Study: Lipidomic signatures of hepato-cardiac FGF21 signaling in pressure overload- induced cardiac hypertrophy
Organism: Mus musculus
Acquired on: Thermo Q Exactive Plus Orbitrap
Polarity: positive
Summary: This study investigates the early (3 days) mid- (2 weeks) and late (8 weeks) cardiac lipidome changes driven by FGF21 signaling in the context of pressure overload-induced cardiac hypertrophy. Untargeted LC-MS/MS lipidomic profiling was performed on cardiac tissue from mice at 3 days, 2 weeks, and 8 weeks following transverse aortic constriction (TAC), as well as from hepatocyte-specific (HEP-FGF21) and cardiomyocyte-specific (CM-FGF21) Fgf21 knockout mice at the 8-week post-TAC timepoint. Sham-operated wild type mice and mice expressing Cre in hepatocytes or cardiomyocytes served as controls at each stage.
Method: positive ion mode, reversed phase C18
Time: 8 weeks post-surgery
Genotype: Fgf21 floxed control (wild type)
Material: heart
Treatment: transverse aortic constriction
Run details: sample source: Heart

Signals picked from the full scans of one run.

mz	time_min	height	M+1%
295.2492	17.23	6.2e5	-
265.1659	17.25	6.7e5	-
924.6482	17.29	6.9e5	-
305.2451	17.29	6.2e5	-
264.2151	17.34	7.1e5	-
236.1397	17.43	7.2e5	-
152.1436	17.46	7.4e5	-
310.2124	17.49	7.2e5	-
284.2122	17.49	7.1e5	-
193.1612	17.49	7.1e5	-
292.2212	17.49	6.4e5	-
348.2951	17.49	6.3e5	-
168.1215	17.55	8.0e5	-
263.1391	17.55	7.3e5	-
338.3417	17.58	6.8e5	-
238.1994	17.61	7.5e5	-
295.2492	17.61	7.4e5	-
157.0973	17.61	7.3e5	-
202.1077	17.61	6.3e5	-
159.1130	17.64	7.6e5	-
173.1077	17.64	7.5e5	-
197.1845	17.64	7.5e5	-
157.1700	17.64	7.1e5	-
236.1949	17.76	6.8e5	-
168.1215	17.88	7.6e5	-
257.1496	17.88	6.7e5	-
254.1499	17.91	6.3e5	-
265.1659	17.94	7.0e5	-
269.1497	17.94	6.2e5	-
275.1755	17.97	7.6e5	-
261.2154	18.00	7.9e5	-
348.2951	18.00	7.0e5	-
209.1762	18.00	6.8e5	-
272.1970	18.06	7.1e5	-
221.2014	18.09	5.7e5	-
256.1657	18.15	7.1e5	-
242.1500	18.15	7.0e5	-
396.3323	18.15	6.9e5	-
272.2121	18.20	6.1e5	-
293.2461	18.23	6.9e5	-
280.2382	18.23	5.9e5	-
238.1439	18.27	8.5e5	-
272.1758	18.29	7.4e5	-
335.2918	18.32	6.8e5	-
202.1803	18.35	6.7e5	-
155.1545	18.38	8.1e5	-
310.2125	18.38	7.0e5	-
263.1391	18.38	6.7e5	-
269.1497	18.38	6.5e5	-
209.1762	18.41	7.0e5	-
291.1704	18.41	6.7e5	-
284.2122	18.47	6.9e5	-
157.1700	18.47	6.7e5	-
315.2544	18.53	7.0e5	-
236.1949	18.56	8.5e5	-
170.1371	18.59	8.9e5	-
313.2122	18.59	7.7e5	-
793.5728	18.59	6.4e5	-
236.1397	18.68	7.7e5	-
529.3680	18.71	7.5e5	-
220.1335	18.74	8.8e5	-
259.1654	18.74	8.3e5	-
168.1215	18.74	7.2e5	-
188.1647	18.77	7.9e5	-
305.2224	18.77	7.5e5	-
279.2543	18.77	6.5e5	-
307.2322	18.77	6.3e5	-
338.3418	18.80	8.3e5	-
233.1287	18.80	7.9e5	-
291.2373	18.80	7.6e5	-
573.4411	18.89	9.0e5	-
208.1698	18.92	8.7e5	-
285.2174	18.92	8.1e5	-
308.1969	18.92	7.4e5	-
283.2016	19.64	3.6e5	-
319.2493	19.77	3.9e5	-
